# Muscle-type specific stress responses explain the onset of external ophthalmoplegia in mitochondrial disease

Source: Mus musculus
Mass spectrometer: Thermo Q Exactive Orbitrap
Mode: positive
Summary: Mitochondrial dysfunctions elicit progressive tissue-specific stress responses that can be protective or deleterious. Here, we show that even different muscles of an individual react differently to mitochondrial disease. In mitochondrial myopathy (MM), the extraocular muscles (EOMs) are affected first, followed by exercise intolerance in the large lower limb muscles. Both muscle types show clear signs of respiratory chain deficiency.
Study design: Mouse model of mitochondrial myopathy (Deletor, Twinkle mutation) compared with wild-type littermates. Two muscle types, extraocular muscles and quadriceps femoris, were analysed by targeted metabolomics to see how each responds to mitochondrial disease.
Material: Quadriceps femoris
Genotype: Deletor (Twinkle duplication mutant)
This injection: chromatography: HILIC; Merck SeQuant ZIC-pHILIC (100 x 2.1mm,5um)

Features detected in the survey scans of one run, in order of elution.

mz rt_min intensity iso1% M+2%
170.048 8.17 2.1e5 - -
210.089 8.17 1.8e5 - -
245.133 8.17 1.5e5 - -
75.055 8.17 1.1e5 - -
229.080 8.17 1.0e5 - -
368.218 8.17 9.2e4 - -
257.075 8.19 1.8e6 9 -
203.103 8.19 1.2e6 - -
273.049 8.19 6.3e5 11 12
118.083 8.19 4.9e5 - -
147.077 8.19 4.7e5 - -
341.174 8.19 4.0e5 13 -
152.057 8.19 2.9e5 - -
364.172 8.19 2.6e5 - -
274.092 8.19 9.6e4 - -
378.133 8.21 2.2e6 15 4
235.093 8.21 1.2e6 9 -
103.050 8.21 7.4e5 - -
248.124 8.21 5.7e5 16 -
207.098 8.21 4.3e5 - -
192.123 8.21 3.5e5 - -
330.202 8.21 3.0e5 - -
260.197 8.21 3.0e5 - -
468.162 8.21 2.1e5 - -
252.119 8.21 1.9e5 - -
233.132 8.21 1.6e5 - -
212.082 8.21 1.1e5 - -
292.103 8.21 1.0e5 - -
418.157 8.21 8.8e4 - -
143.082 8.23 2.8e5 - -
217.082 8.23 1.6e5 - -
189.087 8.23 8.2e4 - -
216.123 8.25 4.6e5 11 -
400.115 8.25 2.7e5 - -
338.156 8.25 2.7e5 - -
230.114 8.25 1.1e5 - -
61.040 8.27 1.3e6 - -
166.073 8.27 8.3e5 6 -
146.081 8.27 5.1e5 8 -
203.223 8.27 2.9e5 - -
280.150 8.27 2.0e5 - -
243.134 8.27 1.6e5 - -
246.109 8.27 1.2e5 - -
168.066 8.27 1.1e5 - -
204.106 8.27 1.1e5 - -
215.139 8.29 6.5e5 16 -
315.159 8.29 4.3e5 13 -
391.285 8.29 8.4e4 - -
139.018 8.29 8.1e4 - -
120.066 8.31 1.4e5 - -
170.087 8.33 1.5e5 - -
126.103 8.35 1.1e5 - -
257.153 8.35 1.1e5 - -
305.135 8.35 8.5e4 - -
117.067 8.35 8.4e4 - -
111.055 8.35 8.1e4 - -
277.090 8.37 6.2e5 - -
134.118 8.37 5.3e5 - -
240.109 8.37 4.0e5 - -
272.134 8.37 3.3e5 - -
171.090 8.37 3.2e5 - -
381.180 8.37 2.6e5 - -
295.129 8.37 1.4e5 - -
255.108 8.37 1.3e5 - -
284.197 8.37 1.1e5 - -
488.177 8.37 9.5e4 - -
293.064 8.37 9.0e4 - -
59.061 8.39 1.3e6 - -
403.183 8.39 2.7e5 - -
203.139 8.39 2.3e5 - -
160.089 8.39 1.8e5 - -
56.013 8.39 1.8e5 - -
286.176 8.39 1.6e5 - -
125.071 8.39 1.2e5 - -
169.086 8.39 7.9e4 - -
61.040 8.41 1.5e6 - -
82.053 8.41 1.4e6 - -
131.082 8.41 5.1e5 - -
315.167 8.41 3.1e5 - -
463.241 8.41 2.2e5 - -
370.171 8.41 2.1e5 - -
147.048 8.41 1.4e5 - -
290.171 8.41 1.4e5 - -
332.185 8.41 1.1e5 - -
99.092 8.41 9.2e4 - -
252.189 8.41 8.7e4 - -
218.139 8.41 7.9e4 - -
116.104 8.43 6.3e5 - -
115.050 8.43 3.5e5 - -
150.591 8.43 2.0e5 - -
282.147 8.45 1.8e6 12 -
202.180 8.45 1.7e6 10 -
172.170 8.45 1.2e6 - -
285.156 8.45 1.2e6 15 -
116.064 8.45 1.0e6 - -
222.113 8.45 9.5e5 - -
116.061 8.45 6.1e5 - -
217.155 8.45 5.8e5 - -
214.083 8.45 4.1e5 - -
212.104 8.45 3.7e5 - -
141.084 8.45 3.5e5 - -
140.038 8.45 3.4e5 - -
156.102 8.45 2.6e5 - -
164.074 8.45 2.4e5 - -
113.107 8.45 1.4e5 - -
96.068 8.45 1.3e5 - -
170.118 8.45 9.0e4 - -
241.130 8.47 1.2e6 11 -
116.107 8.47 6.2e5 - -
71.062 8.47 1.6e5 - -
369.177 8.47 1.5e5 - -
420.180 8.47 9.1e4 - -
245.150 8.47 8.2e4 - -
116.076 8.49 1.7e6 - -
116.038 8.49 9.0e5 - -
157.097 8.49 7.9e5 - -
231.170 8.49 7.8e5 10 -
786.164 8.49 7.5e5 - -
287.135 8.49 4.1e5 - -
354.202 8.49 2.6e5 - -
457.112 8.49 2.3e5 - -
147.113 8.49 1.3e5 - -
68.050 8.49 1.2e5 - -
117.068 8.51 1.9e6 7 -
309.148 8.51 3.3e5 - -
348.071 8.51 1.6e5 - -
99.055 8.51 8.1e4 - -
117.077 8.52 5.7e5 - -
368.166 8.52 1.1e5 - -
112.087 8.52 9.9e4 - -
138.053 8.54 2.1e5 - -
439.101 8.54 1.1e5 - -
91.687 8.54 8.4e4 - -
116.103 8.56 1.2e6 - -
116.078 8.56 8.1e5 - -
133.061 8.56 6.1e5 - -
116.107 8.56 4.9e5 - -
116.082 8.56 4.8e5 - -
787.166 8.56 2.6e5 - -
290.160 8.56 2.0e5 - -
229.246 8.56 2.0e5 - -
173.173 8.56 1.4e5 - -
194.048 8.56 1.1e5 - -
208.064 8.58 2.5e5 - -
119.078 8.58 1.5e5 - -
71.073 8.58 8.0e4 - -
115.938 8.60 1.8e5 - -
260.161 8.62 1.3e6 14 -
117.068 8.62 1.1e6 - -
142.086 8.62 2.9e5 - -
150.113 8.62 2.0e5 - -
204.098 8.62 1.3e5 - -
143.082 8.64 2.2e6 - -
230.152 8.64 1.5e6 - -
190.144 8.64 1.5e6 10 -
72.081 8.64 7.6e5 - -
134.081 8.64 5.6e5 - -
57.288 8.64 2.3e5 - -
125.038 8.64 1.3e5 - -
115.971 8.64 1.2e5 - -
141.051 8.64 1.1e5 - -
228.787 8.64 1.0e5 - -
55.018 8.64 9.3e4 - -
124.041 8.64 8.6e4 - -
84.064 8.66 2.3e5 - -
245.186 8.66 1.9e5 - -
329.005 8.66 1.7e5 - -
419.177 8.66 1.5e5 - -
228.233 8.66 1.2e5 - -
152.057 8.70 9.1e5 - -
229.170 8.70 4.3e5 - -
229.249 8.70 3.2e5 - -
234.134 8.70 2.8e5 - -
212.105 8.70 2.4e5 - -
136.062 8.70 2.2e5 - -
234.109 8.70 1.8e5 - -
65.344 8.70 1.6e5 - -
199.097 8.70 1.6e5 - -
115.070 8.70 1.5e5 - -
89.071 8.70 1.1e5 - -
60.081 8.70 1.0e5 - -
149.100 8.70 9.6e4 - -
213.123 8.70 8.0e4 - -
219.134 8.72 1.4e6 12 -
172.121 8.72 1.1e6 - -
72.081 8.72 7.7e5 - -
243.109 8.72 7.3e5 - -
220.191 8.72 6.2e5 - -
177.087 8.72 2.7e5 - -
91.054 8.72 2.5e5 - -
213.054 8.72 2.1e5 - -
166.086 8.72 2.0e5 - -
168.069 8.72 2.0e5 - -
196.081 8.72 1.8e5 - -
327.008 8.72 1.4e5 - -
101.071 8.72 1.3e5 - -
158.081 8.72 1.1e5 - -
65.344 8.72 9.6e4 - -
313.151 8.74 2.2e6 14 17
284.099 8.74 2.1e6 11 -
255.134 8.74 5.3e5 - -
247.166 8.74 5.2e5 - -
217.107 8.74 3.4e5 - -
164.067 8.74 2.2e5 - -
182.147 8.74 2.2e5 - -
244.166 8.74 1.7e5 - -
223.116 8.74 1.3e5 - -
147.044 8.76 2.0e6 - -
148.097 8.76 1.6e6 - -
144.066 8.76 1.3e6 - -
180.069 8.76 1.0e6 - -
119.049 8.76 9.6e5 - -
369.214 8.76 6.5e5 - -
86.060 8.76 5.5e5 - -
260.197 8.76 3.1e5 - -
343.234 8.78 1.9e6 16 -
255.145 8.78 1.9e6 10 -
393.169 8.78 1.1e6 - -
363.155 8.78 4.4e5 - -
230.114 8.78 3.4e5 - -
418.157 8.78 3.0e5 - -
123.044 8.80 1.5e6 - -
284.136 8.80 7.0e5 - -
128.076 8.80 3.9e5 - -
183.078 8.80 3.9e5 - -
56.050 8.80 3.4e5 - -
58.064 8.82 3.4e5 - -
123.040 8.84 7.3e5 - -
183.044 8.85 1.6e6 - -
188.036 8.85 1.2e6 - -
149.027 8.85 1.1e6 - -
161.892 8.85 1.0e6 - -
85.028 8.85 6.7e5 - -
74.024 8.85 6.7e5 - -
247.129 8.85 3.5e5 - -
102.091 8.87 1.1e6 - -
204.010 8.87 5.4e5 - -
270.120 8.89 1.3e6 - -
103.039 8.89 7.5e5 - -
101.060 8.89 6.8e5 - -
55.054 8.91 1.8e6 - -
162.332 8.91 9.9e5 - -
161.895 8.91 7.0e5 - -
97.040 8.91 5.1e5 - -
225.132 8.91 3.9e5 - -
160.080 8.95 1.7e6 - -
160.144 8.95 1.3e6 - -
160.146 8.95 1.2e6 - -
59.049 8.95 6.1e5 - -
87.044 8.97 7.2e5 - -
147.115 8.97 5.4e5 - -
88.076 8.97 4.5e5 - -
116.107 8.97 3.1e5 - -
134.081 8.99 5.6e5 - -
212.088 8.99 4.5e5 - -
161.949 8.99 3.4e5 - -
240.108 9.01 1.8e6 - -
275.135 9.01 1.2e6 - -
199.037 9.01 9.9e5 - -
122.081 9.01 9.3e5 - -
148.043 9.01 3.8e5 - -
56.050 9.01 2.6e5 - -
162.076 9.03 8.6e5 - -
178.108 9.03 5.3e5 - -
160.097 9.03 2.7e5 - -
70.065 9.05 9.5e5 - -
144.102 9.05 7.6e5 - -
251.185 9.05 4.8e5 - -
72.081 9.05 4.4e5 - -
112.076 9.05 4.4e5 - -
213.064 9.05 3.7e5 - -
130.086 9.05 3.5e5 - -
86.060 9.05 3.5e5 - -
234.077 9.05 2.8e5 - -
217.107 9.05 2.5e5 - -
250.051 9.05 2.0e5 - -
234.134 9.05 1.9e5 - -
308.091 9.05 1.9e5 - -
172.170 9.05 1.6e5 - -
169.036 9.07 1.8e6 - -
61.040 9.07 1.3e6 - -
344.091 9.07 1.1e6 24 -
222.113 9.07 6.8e5 - -
141.999 9.07 5.2e5 - -
147.022 9.07 3.8e5 - -
172.116 9.07 3.7e5 - -
198.097 9.07 3.7e5 - -
313.151 9.07 2.6e5 - -
274.187 9.07 2.3e5 - -
158.081 9.07 2.2e5 - -
260.074 9.07 1.6e5 - -
98.984 9.07 1.5e5 - -
327.008 9.07 1.3e5 - -
130.050 9.07 1.1e5 - -
210.170 9.07 1.1e5 - -
84.044 9.07 9.8e4 - -
239.139 9.09 1.2e6 - -
234.109 9.09 4.9e5 - -
596.217 9.09 4.2e5 - -
158.154 9.09 2.8e5 - -
269.040 9.09 2.6e5 - -
309.227 9.09 2.4e5 - -
190.082 9.09 1.9e5 - -
418.157 9.09 1.6e5 - -
198.113 9.09 8.3e4 - -
341.146 9.11 1.1e6 15 -
180.087 9.11 3.5e5 - -
212.106 9.11 2.1e5 - -
283.160 9.11 1.2e5 - -
384.296 9.11 1.2e5 - -
191.111 9.11 9.1e4 - -
173.165 9.11 8.8e4 - -
59.061 9.13 1.5e6 - -
220.082 9.13 1.5e6 9 -
225.618 9.13 3.8e5 - -
69.045 9.13 2.6e5 - -
202.071 9.13 2.2e5 - -
340.048 9.13 9.5e4 - -
102.055 9.13 7.9e4 - -
82.053 9.15 1.5e6 - -
203.139 9.15 6.6e5 12 -
136.062 9.15 3.9e5 - -
60.045 9.15 2.4e5 - -
142.050 9.15 2.3e5 - -
142.083 9.15 2.2e5 - -
711.070 9.15 2.2e5 - -
154.050 9.15 1.3e5 - -
115.070 9.15 1.3e5 - -
717.061 9.15 1.2e5 - -
149.024 9.15 1.2e5 - -
143.995 9.15 9.9e4 - -
84.081 9.15 9.3e4 - -
283.050 9.15 8.1e4 - -
137.046 9.17 7.4e5 - -
179.041 9.17 3.8e5 - -
177.044 9.17 3.7e5 - -
261.120 9.17 3.2e5 - -
449.226 9.17 2.9e5 25 -
713.067 9.17 2.5e5 - -
715.064 9.17 2.0e5 - -
229.118 9.17 1.3e5 - -
709.073 9.17 1.3e5 - -
338.050 9.17 8.8e4 - -
289.049 9.17 8.1e4 - -
282.156 9.18 8.5e5 - -
238.092 9.18 8.3e5 9 -
193.082 9.18 6.6e5 - -
156.102 9.18 2.6e5 - -
167.071 9.18 1.4e5 - -
193.134 9.18 1.1e5 - -
285.047 9.18 1.1e5 - -
123.989 9.18 1.0e5 - -
141.999 9.20 1.1e6 - -
215.094 9.20 1.4e5 - -
220.118 9.20 1.1e5 - -
292.212 9.20 1.1e5 - -
225.117 9.22 2.2e6 - -
431.141 9.22 1.3e6 16 -
192.087 9.22 3.9e5 - -
312.167 9.22 2.5e5 - -
139.123 9.22 2.3e5 - -
203.092 9.22 1.4e5 - -
61.040 9.24 1.3e6 - -
100.076 9.24 8.2e5 - -
96.068 9.24 5.6e5 - -
156.587 9.24 5.2e5 - -
74.060 9.24 3.9e5 - -
299.135 9.24 3.5e5 - -
247.129 9.24 2.7e5 - -
56.050 9.24 2.5e5 - -
407.171 9.26 5.6e5 - -
434.207 9.26 2.6e5 - -
185.081 9.26 2.6e5 - -
349.118 9.28 1.8e6 - -
109.076 9.28 7.6e5 - -
133.061 9.28 4.3e5 - -
241.084 9.30 7.6e5 - -
194.118 9.32 8.3e5 - -
150.067 9.34 4.1e5 - -
351.159 9.36 2.2e6 - -
240.732 9.36 9.6e5 - -
201.016 9.36 8.6e5 - -
72.044 9.38 4.3e5 - -
126.103 9.40 1.7e6 - -
180.113 9.40 1.3e6 - -
97.076 9.40 4.5e5 - -
263.112 9.42 1.4e6 - -
81.045 9.42 1.0e6 - -
240.830 9.42 9.5e5 - -
91.687 9.42 5.1e5 - -
141.582 9.44 2.1e6 - -
286.116 9.44 1.0e6 - -
68.049 9.44 6.2e5 - -
150.103 9.44 5.9e5 - -
171.090 9.44 5.8e5 - -
60.532 9.44 4.2e5 - -
258.110 9.46 1.5e6 - -
121.567 9.48 2.0e6 - -
241.168 9.49 1.5e6 - -
241.103 9.49 1.5e6 - -
